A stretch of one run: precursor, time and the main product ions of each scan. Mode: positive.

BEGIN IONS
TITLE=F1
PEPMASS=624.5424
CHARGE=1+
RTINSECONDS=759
467.3044 100
327.1611 51
607.5268 24
624.5465 20
273.1908 8
221.1437 8
177.1617 6
133.0348 4
END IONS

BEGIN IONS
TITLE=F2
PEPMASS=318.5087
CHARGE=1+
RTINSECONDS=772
301.2941 100
300.2502 89
157.2032 78
99.1386 35
97.1271 26
258.0979 25
115.1248 25
276.2913 25
287.0910 23
108.1189 22
274.0557 21
155.1347 21
242.2597 19
230.2437 18
END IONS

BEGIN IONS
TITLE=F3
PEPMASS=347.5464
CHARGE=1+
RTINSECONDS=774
291.1153 100
235.0526 79
END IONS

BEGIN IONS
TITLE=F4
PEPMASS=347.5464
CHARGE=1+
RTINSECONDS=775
291.0702 100
330.1775 20
329.2407 20
292.1784 12
331.1356 11
287.1055 7
303.1746 5
273.1849 4
285.1544 4
END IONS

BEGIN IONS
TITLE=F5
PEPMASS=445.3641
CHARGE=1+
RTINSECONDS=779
145.0484 100
429.1691 78
111.0468 72
200.1167 35
427.2883 27
428.4333 23
385.1330 18
153.0713 13
311.3011 10
387.1714 9
356.9887 5
371.1584 5
436.9244 5
409.2963 5
END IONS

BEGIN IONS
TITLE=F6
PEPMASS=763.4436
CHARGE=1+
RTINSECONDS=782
579.3823 100
495.1918 64
763.4383 64
439.1285 33
120.9662 27
402.2372 14
481.2324 12
482.2348 11
384.2614 10
705.3943 10
403.2412 9
361.2755 8
369.1859 8
362.2808 7
END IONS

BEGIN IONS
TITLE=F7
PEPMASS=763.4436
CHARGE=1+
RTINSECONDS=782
705.3521 100
481.2896 14
402.1989 7
482.2629 7
403.2139 5
END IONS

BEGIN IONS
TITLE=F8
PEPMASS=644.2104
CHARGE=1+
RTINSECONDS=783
595.1653 100
373.1730 31
447.1869 17
371.1647 16
609.2634 16
594.3472 13
627.5437 12
372.1210 10
223.0924 10
357.0919 9
355.1522 6
356.1130 5
579.2383 5
446.1866 5
END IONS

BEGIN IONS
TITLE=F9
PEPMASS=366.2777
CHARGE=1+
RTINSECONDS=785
92.9878 100
121.0238 86
229.2461 19
110.0638 9
348.2449 9
211.2042 6
END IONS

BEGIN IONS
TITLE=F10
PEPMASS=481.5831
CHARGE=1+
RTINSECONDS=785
181.1086 100
121.0872 80
120.0811 10
END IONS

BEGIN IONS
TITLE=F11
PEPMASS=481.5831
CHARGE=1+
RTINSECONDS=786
181.0995 100
449.5509 95
121.0428 24
420.6729 8
463.4149 5
120.0573 5
END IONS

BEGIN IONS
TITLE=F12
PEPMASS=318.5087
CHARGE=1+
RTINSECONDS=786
301.2523 100
300.2794 43
157.0249 42
109.0835 23
115.1335 20
258.9358 20
97.1157 18
169.2204 16
END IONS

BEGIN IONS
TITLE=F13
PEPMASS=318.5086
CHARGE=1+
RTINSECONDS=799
301.2144 100
95.0663 82
157.0944 64
263.1624 47
99.1111 28
97.0882 22
143.1003 19
283.1894 15
169.1953 15
258.9067 13
258.0316 13
254.7224 12
259.9213 12
243.0663 11
END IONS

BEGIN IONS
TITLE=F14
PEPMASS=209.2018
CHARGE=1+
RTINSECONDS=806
191.1017 100
149.0309 44
167.0746 27
139.0733 17
135.0987 14
151.1348 11
124.1475 6
113.1390 5
177.1426 5
123.1516 4
END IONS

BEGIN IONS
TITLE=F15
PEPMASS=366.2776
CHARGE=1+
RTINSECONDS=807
121.0191 100
211.1660 30
229.1806 15
89.0442 4
END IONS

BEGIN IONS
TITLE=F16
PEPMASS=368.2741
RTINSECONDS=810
123.0201 100
211.1847 31
229.1925 16
121.0286 5
END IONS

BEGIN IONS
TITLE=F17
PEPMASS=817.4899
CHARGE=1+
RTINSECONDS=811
282.9332 100
535.4288 30
557.4120 28
575.4085 5
END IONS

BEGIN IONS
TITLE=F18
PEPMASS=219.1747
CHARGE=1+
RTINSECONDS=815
201.0870 100
159.0906 74
177.1592 73
203.1045 33
161.0961 31
175.1930 22
149.1677 15
163.2054 14
135.0776 13
173.0865 8
109.0520 7
191.1547 7
121.0931 6
201.9628 6
END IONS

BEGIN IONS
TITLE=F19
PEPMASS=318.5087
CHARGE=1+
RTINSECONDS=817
301.1684 100
157.1131 48
300.1930 34
95.1300 20
169.2058 19
97.0616 15
243.0758 13
191.2172 11
259.0190 10
260.0460 10
154.9468 8
108.0124 8
258.0996 8
283.1080 7
END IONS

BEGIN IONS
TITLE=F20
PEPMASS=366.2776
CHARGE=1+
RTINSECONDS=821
121.0067 100
348.2364 45
211.2386 28
349.2656 25
229.2123 15
307.1856 15
306.1043 13
324.3134 13
278.2714 8
322.2100 8
240.1397 7
322.9896 6
305.1057 6
265.1538 5
END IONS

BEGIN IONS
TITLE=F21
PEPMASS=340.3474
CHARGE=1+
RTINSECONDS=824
322.3622 100
304.3278 52
323.3318 28
305.3027 16
END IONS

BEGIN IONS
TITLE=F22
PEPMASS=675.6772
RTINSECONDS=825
184.0737 100
338.3432 69
185.0773 25
321.3166 21
303.3082 12
186.0784 12
656.1407 5
276.8933 5
439.9393 5
97.1019 5
335.2098 5
374.8989 5
626.3081 5
454.1674 4
END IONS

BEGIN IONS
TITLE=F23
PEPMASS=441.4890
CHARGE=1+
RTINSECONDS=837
282.2801 100
301.2971 23
283.2829 5
END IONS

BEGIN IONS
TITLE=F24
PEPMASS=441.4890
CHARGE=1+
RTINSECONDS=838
282.3237 100
301.3124 17
283.2734 5
423.3444 4
END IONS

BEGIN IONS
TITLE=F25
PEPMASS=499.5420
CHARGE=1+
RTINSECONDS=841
398.3350 100
481.2245 31
439.1744 23
482.3094 23
441.2349 15
440.2494 14
411.2228 10
415.0215 10
425.2385 10
455.2150 8
491.1112 7
463.2293 7
253.1596 7
399.1580 7
END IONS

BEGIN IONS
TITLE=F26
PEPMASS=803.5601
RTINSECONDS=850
786.3896 100
219.1575 94
220.1597 77
221.1712 15
785.1141 13
730.5406 11
729.4406 6
203.1629 6
END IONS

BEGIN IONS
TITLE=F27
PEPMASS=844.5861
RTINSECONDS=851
626.2717 100
788.6548 71
826.8601 68
806.1412 59
759.2372 57
644.3644 51
452.7721 40
786.7931 37
800.3575 34
784.5604 32
564.1698 28
782.0024 27
787.7029 26
588.3562 24
END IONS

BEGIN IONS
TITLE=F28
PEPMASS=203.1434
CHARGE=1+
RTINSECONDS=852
143.0880 100
185.1225 48
161.1241 46
145.1414 27
121.1386 19
188.1840 17
133.1182 15
147.1192 15
159.2031 11
157.1569 7
162.0122 7
END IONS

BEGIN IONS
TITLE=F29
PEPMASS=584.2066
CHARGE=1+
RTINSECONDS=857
237.0801 100
239.0767 55
238.0807 33
313.0966 7
311.0983 5
END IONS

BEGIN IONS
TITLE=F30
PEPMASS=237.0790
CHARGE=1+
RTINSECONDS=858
219.2047 100
104.0448 45
177.1701 14
220.1877 12
138.1850 10
109.1081 9
191.2325 8
149.1407 7
159.0347 6
105.1255 6
195.2496 6
113.1057 5
201.0542 4
135.1084 4
END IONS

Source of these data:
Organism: Homo sapiens
Mass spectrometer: LTQ Velos ETD
Clinical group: reference population (no known metabolic disease)
Material: cerebrospinal fluid
Method: lipidomics LC-MS/MS positive mode
Title: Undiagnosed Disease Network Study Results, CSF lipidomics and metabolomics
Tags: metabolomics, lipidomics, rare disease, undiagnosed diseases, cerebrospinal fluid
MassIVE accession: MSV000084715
